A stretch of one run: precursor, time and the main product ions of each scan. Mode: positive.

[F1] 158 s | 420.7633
86.0938 75
120.0783 25
136.0731 19
155.0784 29
159.0911 14
187.0708 12
199.1796 100
215.1380 12
227.1743 85
284.1255 32
307.6801 99
308.1784 27
419.2306 24
420.7623 24

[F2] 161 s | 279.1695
86.0943 38
87.0965 5
110.0686 5
120.0781 100
121.0821 6
129.0993 7
132.1000 10
133.1036 4
166.0861 7
233.1631 6
279.1720 75

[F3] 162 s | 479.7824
86.0938 12
147.1100 4
159.0763 4
185.1637 32
186.1668 4
213.1584 38
214.1617 5
215.1390 6
229.1191 4
300.1548 5
328.1855 6
447.2578 5
478.2727 4
479.7823 100

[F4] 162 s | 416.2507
86.0936 24
116.0687 50
143.0800 21
161.0898 44
171.0757 22
175.1180 36
189.0853 52
288.2025 18
300.1180 23
318.1272 17
401.2881 39
407.2455 49
407.7446 16
416.2491 100

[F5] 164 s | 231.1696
86.0933 38
109.0642 6
128.1143 7
129.1002 6
146.0576 6
160.1299 69
161.1327 7
166.0768 8
168.0851 9
170.1004 7
185.1265 15
195.0977 9
203.1301 9
231.1714 100

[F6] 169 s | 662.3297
86.0928 16
120.0788 22
185.0552 7
215.1368 10
217.0833 13
227.1012 8
229.1168 13
229.1547 59
243.1353 9
357.1724 8
659.3023 15
660.3317 18
660.7997 8
662.3360 100

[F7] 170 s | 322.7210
86.0936 35
129.1010 8
130.0847 7
143.1163 100
144.1194 7
147.1116 16
164.0701 4
171.1119 32
182.0799 8
187.1440 9
260.1981 7
322.7213 13

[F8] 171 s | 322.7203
75.0514 5
86.0932 31
129.0997 4
130.0854 6
143.1160 100
144.1196 8
147.1104 16
171.1123 27
172.1148 5
182.0791 9
187.1435 14
197.1293 4
260.1957 8
322.7202 18

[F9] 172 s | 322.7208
86.0940 71
120.0766 11
129.0964 12
143.1158 100
144.1162 12
147.1094 17
171.1118 35
182.0816 7
187.1446 11
221.1531 7
260.1973 7
261.2000 8
321.2165 10
322.7205 13

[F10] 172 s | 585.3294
86.0932 16
120.0779 12
129.1006 29
169.0964 10
202.0817 12
215.1377 14
217.1186 13
230.0788 29
300.1912 20
343.1621 19
529.3307 13
583.2930 17
583.8203 11
585.3305 100

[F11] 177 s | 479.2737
86.0934 86
120.0788 60
128.1057 20
129.1007 27
136.0730 42
159.0899 39
185.1642 62
187.1058 33
213.1593 73
249.1593 30
258.1603 19
460.2408 47
477.2689 29
479.2713 100

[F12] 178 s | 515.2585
86.0939 26
104.0516 18
120.0791 39
187.1058 18
201.1236 18
229.1533 27
251.1204 30
279.1169 27
419.7465 68
420.2481 35
446.2616 22
511.3226 18
513.2969 23
515.2603 100

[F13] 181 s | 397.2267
86.0938 49
90.0521 15
120.0788 80
129.1000 28
143.1166 65
171.1109 42
173.1276 100
201.1222 41
226.1185 13
229.1546 31
244.1281 13
338.7057 24
343.8745 19
397.2269 52

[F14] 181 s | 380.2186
86.0925 63
110.0687 19
120.0792 100
132.1001 33
159.0932 19
175.1171 44
176.1048 43
185.1656 21
213.1637 21
221.1277 43
233.1487 38
249.1243 98
250.1254 21
380.2200 63

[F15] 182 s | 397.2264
86.0940 31
120.0790 100
129.1008 15
143.1164 93
171.1120 60
173.1266 56
185.0907 18
201.1248 24
229.1537 35
255.1431 11
272.1705 11
343.8710 38
392.7432 18
397.2261 20

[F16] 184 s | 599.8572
120.0786 14
143.1151 7
157.0965 2
171.1104 6
217.1331 2
229.1548 5
234.1211 4
255.1420 3
262.1170 4
441.2721 12
441.7686 6
514.8044 8
598.2935 3
599.8570 100

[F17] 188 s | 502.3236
86.0936 12
120.0791 6
136.0738 13
143.1168 5
229.1538 100
230.1550 8
240.1363 5
249.1575 6
258.1445 7
343.2339 5
371.2289 8
502.3241 34

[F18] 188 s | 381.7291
84.0403 12
86.0931 100
120.0798 96
175.1155 18
185.1635 86
193.1214 13
197.1248 14
213.1610 54
235.1089 19
279.1391 13
305.1591 21
322.1897 45
363.2175 21
381.7327 47

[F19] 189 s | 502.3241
86.0928 26
120.0804 21
129.0989 10
136.0741 19
159.0880 12
187.1048 9
229.1541 100
230.1544 10
240.1337 17
249.1601 10
258.1460 14
343.2370 8
371.2308 12
502.3235 55

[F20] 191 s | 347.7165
86.0939 100
110.0689 40
112.0771 14
120.0783 19
129.0986 22
132.0985 98
201.1239 19
223.1563 53
233.1576 15
251.1512 37
282.1703 16
302.1669 14
340.2172 16
345.7187 17

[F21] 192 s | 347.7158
84.0777 26
86.0941 100
110.0699 30
133.1022 22
178.1402 22
201.1201 20
203.1365 47
223.1581 52
229.1580 23
233.1355 32
251.1521 76
256.1328 18
302.1539 24
346.2083 20

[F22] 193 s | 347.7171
85.0451 19
86.0931 100
110.0670 21
120.0791 42
132.0981 41
137.0439 24
178.1348 36
201.1093 20
203.1424 26
213.0733 17
223.1519 22
251.1541 54
282.1628 25
323.6713 22

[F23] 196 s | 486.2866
86.0929 93
120.0784 34
129.1001 35
150.0570 21
159.0917 24
199.1810 39
200.1393 37
216.1090 24
227.1741 22
229.1529 59
243.1289 36
372.1898 29
484.2585 20
486.2857 100

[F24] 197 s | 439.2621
86.0938 60
120.0803 75
129.1005 34
136.0735 30
147.1149 27
185.1659 25
197.1252 27
207.1115 100
211.1437 25
227.1685 24
229.1617 33
231.1711 22
235.1048 46
256.0918 36

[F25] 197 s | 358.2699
86.0939 51
116.0690 9
120.0787 10
132.1005 11
199.1803 77
200.1815 12
215.1412 6
219.1474 10
227.1749 100
228.1784 13
229.1082 6
229.1582 10
245.1868 23
358.2715 55

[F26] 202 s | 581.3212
86.0944 45
120.0789 38
136.0743 41
175.1163 23
185.1671 32
187.1061 26
201.1239 34
213.1572 31
229.1558 27
578.3295 41
578.8312 27
579.2720 33
579.3181 37
581.3233 100

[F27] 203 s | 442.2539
86.0936 48
116.0683 77
120.0790 43
136.0755 17
183.1503 15
200.1263 53
211.1417 14
215.1389 55
228.1239 55
327.1910 100
328.1897 14
439.2885 14
440.2859 14
442.2549 14

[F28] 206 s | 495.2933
86.0930 40
110.0687 17
120.0795 73
129.1017 13
136.0742 30
175.1155 30
201.1229 50
215.1411 23
219.1478 38
229.1235 14
233.1629 18
247.1437 35
490.7402 14
495.2921 100

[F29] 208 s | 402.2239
84.0774 19
86.0923 28
104.0500 13
112.0728 11
116.0683 15
120.0791 43
129.0992 26
140.0691 22
200.1450 14
201.1065 12
229.1521 100
258.1566 13
400.2187 16
402.2248 52

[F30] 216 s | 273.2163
86.0935 72
95.0862 14
130.0649 20
150.0878 13
160.1312 100
161.1418 14
163.0641 14
164.9984 15
172.8392 20
226.0835 19
241.1159 14
263.1694 26
268.2058 16
273.2129 55

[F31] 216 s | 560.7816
86.0931 100
120.0783 99
129.0997 58
136.0732 37
159.0900 42
171.1118 39
223.1079 30
231.1714 34
251.1022 37
380.1436 32
557.8293 27
558.2968 29
558.7921 46
560.7814 38

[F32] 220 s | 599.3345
86.0933 90
116.0708 25
120.0783 45
136.0750 33
155.0808 18
185.0900 17
185.1674 28
211.1456 19
339.1668 17
400.2634 20
492.7553 75
493.2611 49
597.3095 21
599.3362 100

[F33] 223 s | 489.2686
86.0930 100
120.0782 63
129.1004 41
136.0732 31
143.1144 37
171.1096 32
173.1279 24
201.1165 29
227.1755 26
229.1539 59
340.2015 31
340.2619 23
487.3403 27
489.2686 100

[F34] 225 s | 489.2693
86.0935 100
110.0717 22
120.0778 63
129.1003 26
136.0735 47
143.1159 34
159.0882 26
199.1793 29
215.1367 26
227.1723 43
229.1555 33
447.2668 20
487.3045 32
489.2665 62

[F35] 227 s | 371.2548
86.0931 26
96.0823 23
120.0829 29
144.0764 25
173.0889 29
177.1153 29
198.1262 26
215.1408 61
216.1436 25
307.2313 24
353.2414 33
369.1499 28
369.2271 100
371.2552 73

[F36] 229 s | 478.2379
86.0931 82
87.0520 32
118.0829 27
120.0790 66
136.0740 33
141.0987 21
159.0900 100
170.0589 28
233.1643 77
261.1568 42
305.1289 32
438.2062 22
447.2352 33
469.7246 27

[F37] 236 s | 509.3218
86.0936 40
129.1004 27
136.0729 19
143.1147 55
171.1124 26
215.1394 15
229.1534 100
230.1521 12
284.1961 15
424.2679 17
443.7719 19
449.2857 13
507.3163 14
509.3206 47

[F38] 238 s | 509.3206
86.0941 100
120.0788 59
129.1030 33
136.0736 43
171.1140 33
201.1225 37
229.1544 93
235.1066 34
284.1893 27
424.2718 33
449.2896 36
506.2723 31
507.2602 36
509.3255 79

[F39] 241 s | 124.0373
107.0566 5
113.9583 9
124.0368 100

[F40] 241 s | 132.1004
86.0944 49
87.0911 17
113.9668 11
126.0116 7
132.0989 100

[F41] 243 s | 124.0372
123.0545 43
124.0369 100
124.0841 17

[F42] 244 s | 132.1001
86.0925 100
87.0963 7
88.0329 6
90.0525 6
132.1009 94

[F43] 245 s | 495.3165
86.0927 14
116.0694 13
120.0777 10
184.0711 19
184.1331 12
190.0912 9
197.1300 7
213.1224 100
214.1218 12
304.1567 8
312.1911 14
480.2714 10
493.2410 7
495.3200 7

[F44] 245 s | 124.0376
84.9565 5
112.9414 6
124.0365 100

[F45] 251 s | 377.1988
123.0833 9
135.1142 19
151.1099 16
161.1335 28
169.1194 9
209.1160 36
211.0936 10
221.0494 9
247.2089 11
277.2151 100
278.2189 19
295.2279 49
296.2350 10
339.1843 14

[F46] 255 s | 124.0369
123.0510 26
123.1115 5
124.0377 100
124.0866 27

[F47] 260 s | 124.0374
78.0242 4
121.0311 6
124.0366 100

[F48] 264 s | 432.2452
86.0940 19
106.0481 4
201.1186 7
214.1630 4
227.1784 5
235.1347 4
236.1283 5
304.1181 5
335.1960 9
336.1987 4
351.2085 4
398.2409 4
430.2542 4
432.2484 100

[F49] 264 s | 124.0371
80.0434 4
84.9588 15
96.0389 4
99.9448 2
113.0313 4
114.9303 6
116.9661 4
124.0367 100

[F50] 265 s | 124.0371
80.0474 9
113.9633 5
124.0379 100

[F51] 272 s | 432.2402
135.0775 12
147.1105 18
161.0948 18
177.1358 12
201.1233 25
207.1101 12
229.1199 14
258.1182 18
259.1664 14
277.1081 13
335.2159 13
430.2249 15
430.3010 18
432.2420 100

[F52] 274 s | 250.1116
109.0613 5
134.0450 19
165.0204 9
167.0244 7
175.1158 7
176.0163 5
182.0462 100
183.0565 10
184.0443 11
194.0511 7
203.1438 45
223.1135 6
231.1413 5
250.1104 90

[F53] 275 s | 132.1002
86.0931 59
100.9414 4
102.9372 7
112.0238 9
113.9625 8
115.0555 9
132.0999 100

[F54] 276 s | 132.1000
86.0940 100
87.0958 6
113.9639 18
122.0233 6
132.0997 91

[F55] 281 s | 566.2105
393.2098 26
409.2055 28
411.2216 66
412.2243 23
427.2174 51
429.2312 41
445.2230 76
446.2315 20
447.2425 44
527.2028 56
528.2048 30
543.1960 99
545.2062 100
546.2210 22

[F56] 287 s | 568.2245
355.2643 8
393.2105 22
411.2201 65
412.2212 10
429.2326 32
430.2307 9
447.2408 36
465.2450 8
491.1736 8
509.1880 9
527.1984 71
528.1992 11
545.2086 100
546.2126 22

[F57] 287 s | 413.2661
79.0525 6
97.0378 4
149.0926 4
179.0930 5
183.1204 6
189.1678 4
201.8680 6
235.1262 4
253.1486 5
273.1961 4
367.3159 4
380.2463 4
393.1884 6
413.2675 100

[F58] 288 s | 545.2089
355.2628 85
356.2619 24
373.2699 26
374.2760 29
393.1995 22
411.2167 21
429.3062 28
447.2435 42
465.2451 22
527.1949 100
528.1998 36
542.3334 20
543.3227 22
545.2065 94

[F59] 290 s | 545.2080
355.2657 28
410.1812 18
411.2191 63
411.2914 20
427.1992 19
429.2275 21
429.3037 55
430.3020 38
447.2326 26
527.2032 51
528.2008 34
543.1730 18
543.3263 18
545.2027 100

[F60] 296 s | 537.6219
86.0941 19
120.0773 12
129.1003 10
136.0732 41
148.0603 9
201.1222 100
217.0814 13
229.1159 24
235.1066 15
355.2617 10
405.2178 9
518.2869 15
531.9517 23
537.6224 25

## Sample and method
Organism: Mus musculus
Instrument: maXis
Preparation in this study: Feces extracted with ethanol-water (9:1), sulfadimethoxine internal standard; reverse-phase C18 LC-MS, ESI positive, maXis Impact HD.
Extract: ethanol-water (9:1)
Method: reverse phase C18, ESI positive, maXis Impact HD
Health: NASH, HCC, no IgA
Material: feces
Genotype: Iga knockout
Strain: C57Bl/6
Time: 11 months
Treatment: high-fat diet
Antibiotics: none
Data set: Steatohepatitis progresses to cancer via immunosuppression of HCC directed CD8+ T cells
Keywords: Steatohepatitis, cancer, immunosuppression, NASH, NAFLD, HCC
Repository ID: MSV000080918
